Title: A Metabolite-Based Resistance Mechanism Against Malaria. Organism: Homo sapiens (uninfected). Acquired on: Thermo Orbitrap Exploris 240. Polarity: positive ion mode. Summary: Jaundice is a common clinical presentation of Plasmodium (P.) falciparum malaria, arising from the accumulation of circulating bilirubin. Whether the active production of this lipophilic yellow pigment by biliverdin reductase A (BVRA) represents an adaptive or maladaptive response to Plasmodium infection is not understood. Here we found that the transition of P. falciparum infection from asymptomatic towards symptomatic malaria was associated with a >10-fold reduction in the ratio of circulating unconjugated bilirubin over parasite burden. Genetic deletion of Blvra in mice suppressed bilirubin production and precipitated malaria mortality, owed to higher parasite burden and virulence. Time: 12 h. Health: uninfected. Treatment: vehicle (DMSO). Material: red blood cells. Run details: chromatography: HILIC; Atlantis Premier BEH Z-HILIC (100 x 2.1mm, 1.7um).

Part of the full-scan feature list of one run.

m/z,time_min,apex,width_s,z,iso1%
250.1773,14.91,6.7e4,9,-,-
797.6851,14.93,2.0e5,20,-,-
850.4477,14.93,1.7e5,17,-,-
841.8889,14.93,1.5e5,8,-,-
758.2503,14.93,1.4e5,17,-,-
838.3838,14.93,1.2e5,4,-,-
688.5472,14.93,1.2e5,23,-,-
759.9976,14.93,1.2e5,11,-,-
794.1063,14.93,8.7e4,6,-,-
848.0505,14.93,8.4e4,8,-,-
721.2874,14.94,4.4e5,6,-,-
796.1047,14.94,4.3e5,5,-,-
846.6080,14.94,2.1e5,12,-,-
723.2400,14.94,1.9e5,12,-,-
887.2313,14.94,1.4e5,12,-,-
793.6821,14.94,1.3e5,5,-,-
849.5520,14.94,1.3e5,15,-,-
794.0504,14.94,1.3e5,18,-,-
893.7021,14.94,1.2e5,12,-,-
758.3501,14.94,1.2e5,6,-,-
840.7771,14.94,1.2e5,14,-,-
805.3681,14.94,9.2e4,6,-,-
98.9679,14.94,8.1e4,37,-,-
756.6000,14.94,8.0e4,5,-,-
842.2772,14.96,3.3e5,5,-,-
721.5730,14.96,1.7e5,10,-,-
840.8857,14.96,1.5e5,6,-,-
795.4203,14.96,1.4e5,11,-,-
798.5259,14.96,1.4e5,7,-,-
839.8876,14.96,1.4e5,14,-,-
779.4266,14.96,1.3e5,11,-,-
886.5260,14.96,1.3e5,12,-,-
896.2904,14.96,1.0e5,25,-,-
796.7369,14.97,3.9e5,36,-,-
838.1084,14.97,2.5e5,12,-,-
838.3306,14.97,1.9e5,27,-,-
894.2301,14.97,1.8e5,12,-,-
756.4000,14.97,1.7e5,11,-,-
688.5933,14.97,1.6e5,6,-,-
799.6856,14.97,1.5e5,23,-,-
795.6306,14.97,1.1e5,18,-,-
757.7516,14.97,1.0e5,14,-,-
837.9391,14.99,2.3e5,7,-,-
888.2327,14.99,1.9e5,23,-,-
887.4674,14.99,1.9e5,24,1,56
892.9382,14.99,1.7e5,28,-,-
838.2754,14.99,1.5e5,13,-,-
844.7201,14.99,1.4e5,8,-,-
894.3477,14.99,1.3e5,26,-,-
891.4119,14.99,1.2e5,9,-,-
849.1061,14.99,1.1e5,14,-,-
885.2320,14.99,7.0e4,8,-,-
846.8851,15.01,2.5e5,12,-,-
802.3127,15.01,1.8e5,9,-,-
893.7588,15.01,1.6e5,13,-,-
838.5534,15.01,1.3e5,13,-,-
890.2336,15.01,1.3e5,22,-,-
888.9377,15.01,1.2e5,6,-,-
896.4674,15.02,2.5e5,7,-,-
842.7767,15.02,2.1e5,27,-,-
797.7359,15.02,2.0e5,17,-,-
756.4496,15.02,1.9e5,15,-,-
797.7895,15.02,1.8e5,12,-,-
858.3934,15.02,1.6e5,13,-,-
846.4408,15.02,1.4e5,12,-,-
888.8212,15.02,1.4e5,28,-,-
839.9984,15.02,1.3e5,19,-,-
886.2896,15.02,1.2e5,13,-,-
847.3291,15.02,7.9e4,9,-,-
805.7398,15.04,2.3e5,17,-,-
794.6824,15.04,2.0e5,16,-,-
795.8412,15.04,1.6e5,10,-,-
805.6874,15.04,1.6e5,15,-,-
896.7593,15.04,1.4e5,4,-,-
758.4009,15.04,1.4e5,12,-,-
805.7930,15.04,1.4e5,16,-,-
844.8860,15.04,1.3e5,15,1,65
892.4687,15.04,1.3e5,11,-,-
894.4674,15.04,1.2e5,21,-,-
843.1115,15.04,9.2e4,10,-,-
845.6074,15.04,9.0e4,11,-,-
890.2927,15.05,2.0e5,8,-,-
885.5203,15.05,1.6e5,13,-,-
795.3132,15.05,1.5e5,12,-,-
759.1506,15.05,1.4e5,17,-,-
837.5550,15.05,1.4e5,6,-,-
896.3477,15.05,1.3e5,17,-,-
802.2609,15.05,1.2e5,5,-,-
796.6309,15.05,1.2e5,14,-,-
212.0427,15.05,1.1e5,44,-,-
756.6001,15.07,3.0e5,6,-,-
754.8975,15.07,1.7e5,5,-,-
798.9456,15.07,1.7e5,28,-,-
800.2079,15.07,1.7e5,23,-,-
839.7760,15.07,1.6e5,10,-,-
845.6608,15.07,1.4e5,11,-,-
888.7615,15.07,1.4e5,12,-,-
845.7751,15.07,1.3e5,5,-,-
886.3496,15.07,1.1e5,11,-,-
794.5247,15.07,1.1e5,14,-,-
835.5509,15.07,7.1e4,9,-,-
838.4413,15.08,2.0e5,9,-,-
759.7015,15.08,1.9e5,17,-,-
799.8903,15.08,1.8e5,15,-,-
837.2756,15.08,1.8e5,9,-,-
847.1078,15.08,1.4e5,23,-,-
802.6280,15.08,1.1e5,7,-,-
889.4090,15.08,1.1e5,12,-,-
61.0395,15.08,8.6e4,6,-,-
613.1581,15.08,8.5e4,130,-,-
756.4994,15.10,1.6e5,8,-,-
846.5514,15.10,1.5e5,20,-,-
886.9364,15.10,1.2e5,9,-,-
847.9959,15.10,1.2e5,24,-,-
813.1614,15.10,1.1e5,6,-,-
848.8818,15.10,7.5e4,6,3,127
893.0562,15.11,2.6e5,6,-,-
850.2816,15.11,2.4e5,8,-,-
891.8809,15.11,2.2e5,17,-,-
839.2220,15.11,2.1e5,4,-,-
839.9421,15.11,1.6e5,25,-,-
888.9973,15.11,1.6e5,18,-,-
857.1670,15.11,1.3e5,6,-,-
858.3942,15.11,1.1e5,5,-,-
779.3351,15.11,6.8e4,7,-,-
723.2871,15.13,2.9e5,10,-,-
837.3294,15.13,1.3e5,23,-,-
757.7010,15.13,1.3e5,9,-,-
844.8290,15.13,1.3e5,9,-,-
885.7989,15.13,1.0e5,8,-,-
844.4397,15.14,2.9e5,7,-,-
798.8932,15.14,2.3e5,15,-,-
795.6832,15.14,1.3e5,11,-,-
837.1639,15.14,1.2e5,12,-,-
795.8932,15.14,9.3e4,15,-,-
352.2452,15.14,7.2e4,19,-,-
797.9475,15.16,3.6e5,5,-,-
850.1124,15.16,1.5e5,29,-,-
800.3669,15.16,1.5e5,15,-,-
837.1057,15.16,1.2e5,8,3,161
858.0571,15.16,1.0e5,6,-,-
251.1848,15.16,6.7e4,12,-,-
799.4749,15.17,4.9e5,9,-,-
64.0156,15.17,2.7e5,118,-,-
840.1651,15.17,2.3e5,15,-,-
802.4182,15.17,2.2e5,12,-,-
795.9993,15.17,2.0e5,7,-,-
794.9479,15.17,1.8e5,6,-,-
779.5180,15.17,1.5e5,30,-,-
688.6383,15.17,1.4e5,11,-,-
848.9949,15.17,1.3e5,17,-,-
798.6842,15.17,1.2e5,28,-,-
846.4958,15.17,1.1e5,13,-,-
836.1068,15.17,1.1e5,7,-,-
70.0650,15.17,7.2e4,9,-,-
144.0653,15.17,6.6e4,6,-,-
802.2075,15.19,2.0e5,44,-,-
813.2147,15.19,1.9e5,8,-,-
886.4653,15.19,1.7e5,6,-,-
889.5271,15.19,1.7e5,30,-,-
837.4959,15.19,1.4e5,10,-,-
779.7909,15.19,1.2e5,12,-,-
889.0572,15.20,2.1e5,16,-,-
846.6632,15.20,1.9e5,32,-,-
765.3534,15.20,1.7e5,5,-,-
794.9989,15.20,1.6e5,13,-,-
847.2182,15.20,1.4e5,7,-,-
894.2904,15.20,1.2e5,29,-,-
759.9479,15.20,1.2e5,7,-,-
837.5525,15.20,9.3e4,6,-,-
114.0659,15.22,3.7e5,384,-,-
896.4072,15.22,2.8e5,18,-,-
891.4691,15.22,2.1e5,16,-,-
887.2905,15.22,1.9e5,12,-,-
793.2094,15.22,1.4e5,31,-,-
798.6310,15.22,1.4e5,6,-,-
839.7767,15.22,1.3e5,6,-,-
758.0500,15.22,9.5e4,11,-,-
805.6358,15.24,2.7e5,6,-,-
802.4720,15.24,2.0e5,6,-,-
843.2754,15.24,2.0e5,43,-,-
813.0048,15.24,1.9e5,7,-,-
794.5247,15.24,1.7e5,6,-,-
892.4099,15.24,1.7e5,32,-,-
793.8926,15.24,1.7e5,15,-,-
892.8801,15.24,1.5e5,16,-,-
756.4502,15.24,1.4e5,8,-,-
813.3211,15.24,1.4e5,8,-,-
802.5759,15.24,1.2e5,19,-,-
850.0573,15.24,1.0e5,15,-,-
805.5294,15.25,1.9e5,10,-,-
840.8315,15.25,1.8e5,21,-,-
885.5763,15.25,1.6e5,6,-,-
842.9995,15.25,1.6e5,12,-,-
61.0395,15.25,7.5e4,7,-,-
93.4574,15.25,6.7e4,7,-,-
797.8941,15.27,2.5e5,18,-,-
723.3834,15.27,2.2e5,6,-,-
723.1917,15.27,1.9e5,25,-,-
793.9447,15.27,1.8e5,27,-,-
796.6846,15.27,1.8e5,16,-,-
844.1626,15.27,1.8e5,20,-,-
756.4001,15.27,1.7e5,29,-,-
795.1569,15.27,1.2e5,5,-,-
846.3257,15.27,1.2e5,5,-,-
755.0984,15.27,1.1e5,12,-,-
813.4259,15.27,1.1e5,12,-,-
793.7879,15.27,9.8e4,16,-,-
839.6656,15.28,2.1e5,8,-,-
589.0432,15.28,1.8e5,11,-,-
837.6626,15.28,1.8e5,8,-,-
795.4731,15.28,1.5e5,10,-,-
759.7013,15.28,1.5e5,8,-,-
885.4634,15.28,1.4e5,6,-,-
848.8836,15.28,1.4e5,10,-,-
888.4663,15.28,1.0e5,11,-,-
848.8289,15.28,8.6e4,9,-,-
757.0010,15.30,3.1e5,5,-,-
721.0961,15.30,2.8e5,13,-,-
799.9963,15.30,2.4e5,21,-,-
838.4966,15.30,2.0e5,13,2,133
723.2396,15.30,1.9e5,17,-,-
800.4189,15.30,1.9e5,10,-,-
844.7746,15.30,1.8e5,14,-,-
839.2772,15.30,1.5e5,19,-,-
756.2497,15.30,1.4e5,9,-,-
836.3316,15.30,1.3e5,10,-,-
795.3671,15.30,1.1e5,8,-,-
721.2396,15.31,4.6e5,15,-,-
405.0087,15.31,4.5e5,10,-,-
888.9382,15.31,2.2e5,12,-,-
802.1550,15.31,1.8e5,28,-,-
422.0353,15.31,1.8e5,10,-,-
794.1553,15.31,1.6e5,29,-,-
88.5854,15.31,8.4e4,7,-,-
844.6055,15.33,3.3e5,6,-,-
893.4680,15.33,2.3e5,11,-,-
847.0519,15.33,2.3e5,18,-,-
893.7014,15.33,1.7e5,13,-,-
779.4267,15.33,1.7e5,14,-,-
756.5498,15.33,1.6e5,7,-,-
885.8528,15.33,1.4e5,11,-,-
795.4204,15.33,1.2e5,6,-,-
857.7689,15.33,1.1e5,6,-,-
892.7005,15.33,1.1e5,14,-,-
890.2941,15.34,2.0e5,14,-,-
895.8765,15.34,8.6e4,5,-,-
889.8215,15.36,3.6e5,16,-,-
843.8881,15.36,3.0e5,12,-,-
887.2318,15.36,2.2e5,23,-,-
887.4080,15.36,1.8e5,33,-,-
892.3508,15.36,1.5e5,6,-,-
760.0475,15.36,1.4e5,29,-,-
857.1669,15.36,1.2e5,5,-,-
837.3848,15.36,1.2e5,8,1,79
795.2619,15.36,9.3e4,6,-,-
889.2908,15.36,8.8e4,6,-,-
794.3660,15.36,7.9e4,7,-,-
838.1080,15.37,2.7e5,9,-,-
779.5169,15.37,2.2e5,14,-,-
796.5272,15.37,2.0e5,17,-,-
858.2255,15.37,2.0e5,21,-,-
802.3653,15.37,1.9e5,37,-,-
813.0569,15.37,1.2e5,17,-,-
895.5825,15.37,9.2e4,6,-,-
849.2749,15.39,1.6e5,10,-,-
802.2605,15.40,2.3e5,11,-,-
795.5783,15.40,1.7e5,10,-,-
794.9985,15.40,1.7e5,9,-,-
795.0524,15.40,1.5e5,29,-,-
888.5263,15.40,1.3e5,12,-,-
837.2179,15.40,1.1e5,6,-,-
802.3145,15.42,2.3e5,6,-,-
844.8304,15.42,1.6e5,14,-,-
839.5518,15.42,1.6e5,8,-,-
889.3500,15.42,1.5e5,6,-,-
802.4177,15.42,1.5e5,6,-,-
759.1506,15.42,1.0e5,8,-,-
125.9860,15.43,3.9e5,247,-,-
185.9830,15.43,3.1e5,108,-,-
838.2752,15.43,2.3e5,10,-,-
805.4231,15.43,1.7e5,21,-,-
758.2006,15.43,1.6e5,10,-,-
892.8183,15.43,1.6e5,6,-,-
799.8902,15.43,1.6e5,5,-,-
889.4098,15.43,1.1e5,4,-,-
761.4986,15.43,1.1e5,7,-,-
93.4574,15.43,8.8e4,6,-,-
839.4430,15.45,2.4e5,16,-,-
892.2926,15.45,2.3e5,41,-,-
758.6001,15.45,2.1e5,8,-,-
800.2608,15.45,1.9e5,10,-,-
896.9956,15.45,1.1e5,10,-,-
848.0496,15.45,1.0e5,9,-,-
799.5793,15.46,5.2e5,5,-,-
721.4785,15.46,3.1e5,6,-,-
850.1688,15.46,2.1e5,16,-,-
802.5228,15.46,1.6e5,12,-,-
805.4762,15.46,1.2e5,6,-,-
893.8179,15.48,2.1e5,7,-,-
887.3487,15.48,1.8e5,21,-,-
794.4175,15.48,1.5e5,7,-,-
760.1979,15.48,1.2e5,11,-,-
886.7633,15.48,1.1e5,8,-,-
794.7363,15.50,2.7e5,6,-,-
813.1092,15.50,2.2e5,6,-,-
893.6433,15.50,2.0e5,10,-,-
756.4501,15.50,1.8e5,22,2,99
805.5296,15.50,1.6e5,12,-,-
896.9348,15.50,1.6e5,6,-,-
889.4684,15.51,1.8e5,32,-,-
840.8881,15.51,1.8e5,18,-,-
896.8779,15.51,1.4e5,15,-,-
841.9442,15.53,2.9e5,12,-,-
894.3488,15.53,2.4e5,7,-,-
802.4721,15.53,2.4e5,8,-,-
846.1082,15.53,1.6e5,5,-,-
894.5266,15.53,1.2e5,16,-,-
755.0495,15.53,1.2e5,9,-,-
803.3655,15.53,1.1e5,12,-,-
765.3523,15.53,1.0e5,6,-,-
793.9985,15.54,2.7e5,10,-,-
844.1631,15.54,2.6e5,16,-,-
798.0527,15.54,2.5e5,15,-,-
758.3504,15.54,2.3e5,24,-,-
838.4399,15.54,2.1e5,6,-,-
840.7765,15.54,2.1e5,15,-,-
889.5272,15.54,2.0e5,12,-,-
798.5255,15.54,2.0e5,21,-,-
795.6840,15.54,1.7e5,11,-,-
813.1620,15.54,1.7e5,23,-,-
892.3513,15.54,1.5e5,9,-,-
756.7003,15.54,1.4e5,10,-,-
796.5785,15.54,1.4e5,6,-,-
894.4072,15.54,1.4e5,23,-,-
836.1633,15.54,1.3e5,11,-,-
839.5555,15.54,1.1e5,5,-,-
885.5765,15.56,1.9e5,6,-,-
795.4722,15.56,1.8e5,7,-,-
802.1017,15.56,1.5e5,13,-,-
794.2612,15.56,1.3e5,9,-,-
885.9369,15.56,1.2e5,6,-,-
891.5280,15.57,2.4e5,13,-,-
798.5784,15.57,2.2e5,17,-,-
837.8312,15.57,2.1e5,15,-,-
893.7607,15.57,2.1e5,13,-,-
888.9386,15.57,1.9e5,10,-,-
813.0033,15.57,1.7e5,8,-,-
805.7929,15.57,1.5e5,6,-,-
857.1677,15.57,1.3e5,15,2,111
79.0210,15.57,8.4e4,13,-,-
894.0536,15.59,3.2e5,8,-,-
889.1156,15.59,2.4e5,11,-,-
723.3826,15.59,2.3e5,9,-,-
886.4672,15.59,2.0e5,11,-,-
758.4006,15.59,2.0e5,14,-,-
844.8287,15.59,1.5e5,11,-,-
839.9425,15.59,1.4e5,6,-,-
721.2397,15.60,5.2e5,11,-,-
756.4994,15.60,3.8e5,9,-,-
723.3353,15.60,3.2e5,17,-,-
846.9952,15.60,2.9e5,11,-,-
799.8914,15.60,2.7e5,8,-,-
794.5771,15.60,2.5e5,12,-,-
839.1643,15.60,2.2e5,24,-,-
794.5221,15.60,1.7e5,7,-,-
891.4695,15.60,1.7e5,14,-,-
888.7627,15.60,1.5e5,6,-,-
754.9985,15.60,1.4e5,12,-,-
798.8933,15.60,1.3e5,18,-,-
800.0489,15.62,3.4e5,6,-,-
885.5229,15.62,2.5e5,11,-,-
845.9430,15.62,2.2e5,10,-,-
758.3005,15.62,2.1e5,9,-,-
887.9389,15.62,2.0e5,28,-,-
757.7017,15.62,1.8e5,22,-,-
885.6860,15.62,1.6e5,15,-,-
893.6999,15.62,1.6e5,17,-,-
894.1121,15.63,3.4e5,11,-,-
894.2303,15.63,2.4e5,39,-,-
800.1537,15.63,2.4e5,17,-,-
758.1514,15.63,2.3e5,7,-,-
850.5577,15.63,1.8e5,31,-,-
857.7692,15.63,1.5e5,10,-,-
892.7621,15.63,1.4e5,6,-,-
803.2079,15.63,1.3e5,9,-,-
844.8850,15.65,2.6e5,13,-,-
844.1078,15.65,2.4e5,23,-,-
887.7025,15.65,1.1e5,16,-,-
298.1867,15.66,3.8e5,10,-,-
793.9438,15.66,2.5e5,6,-,-
779.5170,15.66,1.7e5,6,-,-
756.3486,15.68,2.6e5,9,-,-
758.5506,15.68,2.1e5,14,-,-
885.7978,15.68,1.7e5,9,-,-
837.4987,15.68,1.7e5,11,-,-
839.8858,15.68,1.5e5,7,-,-
800.3127,15.69,2.6e5,16,-,-
847.1628,15.69,2.5e5,6,-,-
800.2078,15.69,2.4e5,22,1,42
